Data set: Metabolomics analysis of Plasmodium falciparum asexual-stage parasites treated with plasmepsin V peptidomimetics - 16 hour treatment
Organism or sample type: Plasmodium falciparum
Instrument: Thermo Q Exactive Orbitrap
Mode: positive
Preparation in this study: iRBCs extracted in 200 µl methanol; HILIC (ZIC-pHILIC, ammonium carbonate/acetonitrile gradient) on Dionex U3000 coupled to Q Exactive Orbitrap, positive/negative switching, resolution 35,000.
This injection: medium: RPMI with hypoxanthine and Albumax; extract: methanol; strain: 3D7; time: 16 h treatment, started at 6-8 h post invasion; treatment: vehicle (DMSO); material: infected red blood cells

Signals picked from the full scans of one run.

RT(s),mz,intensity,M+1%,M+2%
300,340.881,1.1e6,-,-
337,369.351,4.0e5,25,-
355,174.149,4.8e6,9,-
452,149.023,7.7e5,7,30
452,195.065,4.1e5,11,-
452,524.370,6.5e5,-,-
454,497.307,9.3e5,-,-
454,496.339,7.7e5,25,-
454,581.289,5.8e5,-,-
454,230.247,4.4e5,-,-
455,453.343,3.1e8,27,4
455,475.324,8.7e7,29,5
455,470.369,7.7e7,27,4
455,696.536,1.8e7,42,9
455,723.472,1.4e6,-,-
455,785.473,1.3e6,-,-
455,113.334,1.2e6,-,-
455,515.317,6.2e5,-,-
455,209.164,5.9e5,-,-
455,498.400,5.8e5,-,-
456,679.509,1.1e8,42,10
456,701.491,8.0e7,40,9
456,227.175,6.0e7,14,1
456,249.157,5.7e6,12,-
456,453.844,2.5e6,-,-
456,247.166,2.1e6,-,-
456,355.062,1.1e6,-,-
456,151.096,7.8e5,-,-
457,174.149,1.3e8,11,1
457,351.249,2.1e7,35,-
457,362.240,2.5e6,-,-
457,257.099,1.6e6,-,-
457,464.334,1.5e6,58,-
457,246.170,1.3e6,-,-
457,196.130,1.2e6,-,-
457,332.330,8.8e5,-,-
457,218.112,5.8e5,-,-
457,476.252,5.8e5,-,-
457,114.127,4.7e5,-,-
457,100.112,4.3e5,-,-
458,340.259,7.8e7,41,-
458,123.055,4.3e6,11,-
458,298.096,1.6e6,-,-
458,276.727,9.0e5,56,-
458,413.287,7.7e5,-,-
458,252.143,7.5e5,-,-
458,331.253,6.5e5,64,-
458,217.107,6.3e5,-,-
458,615.177,6.0e5,-,-
458,198.076,4.7e5,-,-
460,234.077,1.3e6,7,-
465,128.953,6.5e6,-,-
465,168.946,2.2e6,-,-
466,234.917,2.0e6,3,2
466,274.910,1.2e6,4,-
467,318.899,8.3e5,-,-
467,380.900,5.5e5,-,-
468,446.845,4.3e5,-,-
471,170.081,8.2e6,9,1
471,296.917,9.0e5,-,-
472,340.881,7.9e5,-,-
474,168.065,4.5e5,-,-
489,232.154,9.6e5,-,-
495,247.144,1.5e7,15,1
495,188.070,1.0e6,14,-
512,220.118,1.2e6,10,-
542,345.086,5.7e5,23,-
545,218.138,7.2e6,11,1
545,136.061,4.9e5,4,-
552,242.158,5.3e5,-,-
553,130.159,1.1e6,-,-
556,241.154,4.1e6,-,-
561,229.154,2.8e6,12,1
581,417.197,5.5e5,23,-
582,120.081,1.1e6,11,-
582,188.068,4.3e5,-,-
583,166.086,7.8e6,11,-
585,137.032,5.0e5,-,-
586,276.101,9.3e5,-,-
586,224.128,6.4e5,16,-
588,302.124,1.8e6,14,-
589,349.264,4.3e5,-,-
590,137.004,4.8e5,-,-
591,138.043,2.8e6,-,-
591,182.103,1.7e6,12,-
591,154.072,8.7e5,-,-
592,137.045,1.6e8,6,-
592,295.065,1.4e7,11,1
592,273.084,5.3e6,12,-
592,262.164,1.6e6,-,-
593,159.027,1.6e7,6,-
593,202.991,4.8e5,-,-
594,181.009,1.1e6,-,-
595,137.056,1.2e6,-,-
595,119.035,7.9e5,-,-
596,171.112,4.6e5,-,-
596,397.125,3.4e6,18,5
596,375.143,2.4e6,17,3
596,137.065,9.3e5,-,-
597,137.024,6.2e5,-,-
597,239.125,4.7e5,-,-
599,268.140,6.2e5,-,-
599,239.150,6.0e5,-,-
603,389.033,5.7e5,-,-
604,616.175,9.0e5,50,-
607,145.105,4.0e5,-,-
608,234.077,2.3e6,-,-
609,144.102,4.2e6,-,-
612,130.050,2.7e6,7,-
614,440.249,6.5e5,-,-
617,86.096,1.2e6,-,-
618,132.102,1.4e7,7,-
618,239.153,7.7e5,-,-
618,154.084,5.8e5,-,-
620,204.123,4.4e7,10,1
620,372.195,8.1e5,-,-
620,284.073,5.7e5,-,-
621,472.174,6.9e5,-,-
622,261.087,4.6e7,-,-
622,370.199,1.7e7,17,-
622,239.072,2.2e6,-,-
622,263.082,2.1e6,-,-
622,272.106,5.0e5,-,-
623,283.069,4.4e6,-,-
623,543.150,1.9e6,-,-
623,323.061,1.1e6,-,-
623,88.075,4.2e5,-,-
624,803.230,1.5e6,46,24
624,1063.307,8.2e5,70,-
624,522.170,7.2e5,-,-
625,510.177,7.9e5,-,-
626,262.091,3.8e6,-,-
626,241.110,3.8e6,-,-
626,502.186,8.4e5,-,-
627,239.085,4.9e6,-,-
627,782.248,1.1e6,62,-
627,186.112,7.0e5,-,-
627,781.747,5.8e5,-,-
628,857.332,5.3e5,-,-
629,499.688,6.3e5,-,-
629,1041.326,6.2e5,-,-
629,726.290,5.4e5,-,-
630,521.168,3.4e6,-,-
630,718.301,4.8e5,-,-
631,760.264,1.5e6,48,-
631,629.225,1.2e6,62,-
631,845.340,7.3e5,63,-
631,878.313,4.3e5,-,-
632,239.105,5.9e8,9,4
632,477.204,1.7e8,21,11
632,499.186,3.9e7,20,12
632,737.283,2.7e7,35,19
632,715.301,8.1e6,32,18
632,748.273,1.3e6,73,-
632,997.362,1.3e6,45,-
632,607.244,1.0e6,65,-
632,953.396,7.3e5,-,-
632,119.299,4.6e5,-,-
632,476.328,4.0e5,-,-
632,975.381,8.0e6,37,27
632,618.234,2.7e6,56,-
632,737.785,2.4e6,47,-
632,856.833,8.7e5,-,-
632,696.536,5.9e5,-,-
632,108.376,4.8e5,-,-
633,477.090,5.3e5,-,-
633,759.766,4.7e5,-,-
633,867.322,4.4e5,-,-
634,239.095,1.0e7,-,-
634,759.265,4.3e6,-,-
634,239.130,3.7e6,-,-
634,450.193,2.7e6,24,9
634,239.064,2.5e6,-,-
634,284.163,2.4e6,18,-
634,242.104,2.4e6,-,-
634,99.092,1.5e6,-,-
634,640.216,7.1e5,91,-
634,1019.343,6.8e5,-,-
634,152.037,6.0e5,-,-
634,88.075,6.0e5,-,-
634,651.207,5.5e5,-,-
634,510.678,4.9e5,-,-
635,781.246,3.3e6,-,-
635,619.234,1.1e6,52,-
635,856.330,8.1e5,-,-
635,261.075,6.6e5,-,-
635,770.255,6.6e5,89,-
635,702.494,4.5e5,-,-
635,342.168,4.1e5,-,-
636,662.198,4.3e5,-,-
637,803.228,1.6e6,-,-
637,239.125,1.5e6,-,-
637,1063.307,8.0e5,-,-
637,88.075,5.6e5,-,-
637,532.159,4.6e5,-,-
637,792.238,4.1e5,-,-
638,118.089,5.0e5,-,-
638,544.152,4.2e5,-,-
640,239.145,2.0e6,-,-
640,239.058,1.8e6,-,-
